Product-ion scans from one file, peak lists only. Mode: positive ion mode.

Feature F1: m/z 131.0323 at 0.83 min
59.092|3909
71.929|10000
82.111|4231
89.940|8828
92.885|3726
108.017|7627

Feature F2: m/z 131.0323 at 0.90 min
71.929|845
74.915|685
75.022|758
78.014|852
89.940|1188
99.011|1304
107.951|1633
108.016|10000
118.967|870

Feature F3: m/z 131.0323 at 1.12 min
89.940|3071
99.011|3132
107.950|3208
108.016|10000
110.013|746
115.871|641
125.960|1173

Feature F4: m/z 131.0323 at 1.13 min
50.925|688
71.929|1099
78.013|1028
78.921|708
89.940|3035
99.011|3164
107.950|3296
108.016|10000
118.967|932

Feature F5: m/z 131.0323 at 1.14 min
89.940|2388
99.011|2231
107.950|878
108.016|10000
118.968|597
125.092|550

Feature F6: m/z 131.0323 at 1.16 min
61.988|1583
71.929|10000
72.937|2649
83.981|1409
89.940|2729
99.011|2659
107.951|6855
108.016|9849
125.961|3264

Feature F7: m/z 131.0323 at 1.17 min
56.008|640
71.930|811
78.013|903
89.940|3765
99.011|4043
107.950|3452
108.016|10000
118.968|756

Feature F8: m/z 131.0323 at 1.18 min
62.990|652
71.929|2632
78.014|1154
89.940|3743
99.011|3425
107.951|3103
108.016|10000
118.967|1122
125.961|736

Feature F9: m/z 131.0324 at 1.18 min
57.917|652
71.929|2830
78.013|713
83.899|778
89.940|4026
99.011|3027
107.950|5034
108.017|10000
110.013|746
125.961|1182

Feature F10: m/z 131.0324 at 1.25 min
71.929|1110
78.013|855
89.940|4417
99.011|3201
107.950|1587
108.016|10000
118.968|628
119.906|781
125.961|667

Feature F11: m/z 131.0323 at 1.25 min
51.001|1326
62.990|1495
71.929|10000
72.937|2158
89.940|6885
99.011|1606
101.005|1979
107.950|5083
108.017|1521
125.961|2249

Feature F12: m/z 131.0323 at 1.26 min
71.929|1143
78.013|722
86.944|692
89.940|3413
99.011|3086
107.950|2920
108.016|10000
125.961|1234

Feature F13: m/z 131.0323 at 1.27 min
71.929|1295
89.940|4377
99.011|2808
107.950|4019
108.016|10000
125.961|1072

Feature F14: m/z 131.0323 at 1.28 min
62.990|1614
71.929|9595
72.937|2366
78.013|2507
89.940|3738
101.006|1705
107.950|6807
108.016|10000
118.967|2795
125.961|3071

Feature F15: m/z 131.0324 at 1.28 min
71.929|2217
72.937|916
78.013|795
89.940|4148
99.011|3699
107.950|3792
108.016|10000
125.961|978

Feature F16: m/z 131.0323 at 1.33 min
62.990|1026
71.929|10000
72.937|1775
78.014|1100
89.940|6685
101.005|998
107.951|5708
108.016|4600
118.968|1225
125.961|4517

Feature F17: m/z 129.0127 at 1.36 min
71.929|1129
76.930|628
84.048|864
89.940|4548
99.011|3135
107.950|4485
108.016|10000
125.961|1515

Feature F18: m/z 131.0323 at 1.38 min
53.900|921
71.929|10000
72.937|2126
78.013|1605
89.940|5088
99.011|1942
101.006|1276
107.950|5771
108.016|6777
118.968|1185
125.960|1342

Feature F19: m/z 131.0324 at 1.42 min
61.891|883
71.929|10000
72.937|4248
78.014|1009
89.940|4717
100.001|1555
101.005|1456
107.950|3684
108.016|3813
118.967|1084
125.961|2219

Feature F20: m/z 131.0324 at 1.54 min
71.930|10000
72.937|1854
89.940|6006
107.950|4800
108.016|4937
125.961|2268

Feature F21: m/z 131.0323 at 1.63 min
61.092|739
71.929|1599
72.081|737
78.013|1072
89.940|3547
91.889|728
99.011|3306
107.951|5654
108.016|10000
109.059|688
118.967|1049
125.961|2776

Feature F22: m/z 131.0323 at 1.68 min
71.929|10000
72.937|4905
89.940|5669
90.948|1475
101.005|779
107.950|4475
108.016|2023
118.968|930
125.961|3232

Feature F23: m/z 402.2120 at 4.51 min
55.060|6367
104.087|8066
173.132|10000
205.254|7446
283.322|6895

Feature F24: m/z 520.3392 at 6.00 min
60.081|1953
67.054|335
71.073|470
81.070|335
86.096|6016
104.107|8306
125.000|2678
184.073|10000

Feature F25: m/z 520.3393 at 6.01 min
55.055|326
56.050|480
60.081|3608
67.054|763
71.073|2166
81.070|527
86.096|10000
95.085|346
98.984|1595
104.107|5435
125.000|6792
184.073|2622

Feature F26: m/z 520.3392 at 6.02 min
60.081|567
86.096|1672
104.107|6094
125.000|536
184.073|10000

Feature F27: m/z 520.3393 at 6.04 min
60.081|569
86.096|1801
104.107|6284
125.000|597
184.073|10000

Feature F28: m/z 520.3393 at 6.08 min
60.081|1802
67.054|359
81.070|380
86.096|5693
104.107|7217
125.000|2773
184.073|10000

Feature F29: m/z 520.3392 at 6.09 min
60.081|520
86.096|1948
104.107|6343
125.000|493
184.073|10000

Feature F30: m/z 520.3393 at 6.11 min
60.081|3503
67.055|676
71.073|2234
81.070|330
86.096|10000
95.086|329
98.984|1534
104.107|4954
125.000|6348
184.073|2432

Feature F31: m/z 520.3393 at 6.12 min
60.081|1915
86.096|5400
104.107|7539
125.000|2406
184.073|10000

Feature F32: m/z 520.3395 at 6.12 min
60.081|598
86.096|1793
104.107|5845
125.000|402
184.073|10000
215.103|830

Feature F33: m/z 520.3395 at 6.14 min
60.081|1669
86.096|5215
104.107|7241
125.000|2490
184.073|10000

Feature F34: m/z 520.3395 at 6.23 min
58.066|465
60.081|2859
71.073|3384
86.096|10000
98.984|812
104.107|6445
125.000|6377
136.116|610
184.073|2878

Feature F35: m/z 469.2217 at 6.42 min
55.055|5889
83.049|10000

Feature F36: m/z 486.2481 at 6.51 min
66.985|2247
83.049|10000
189.142|2861
427.193|2998
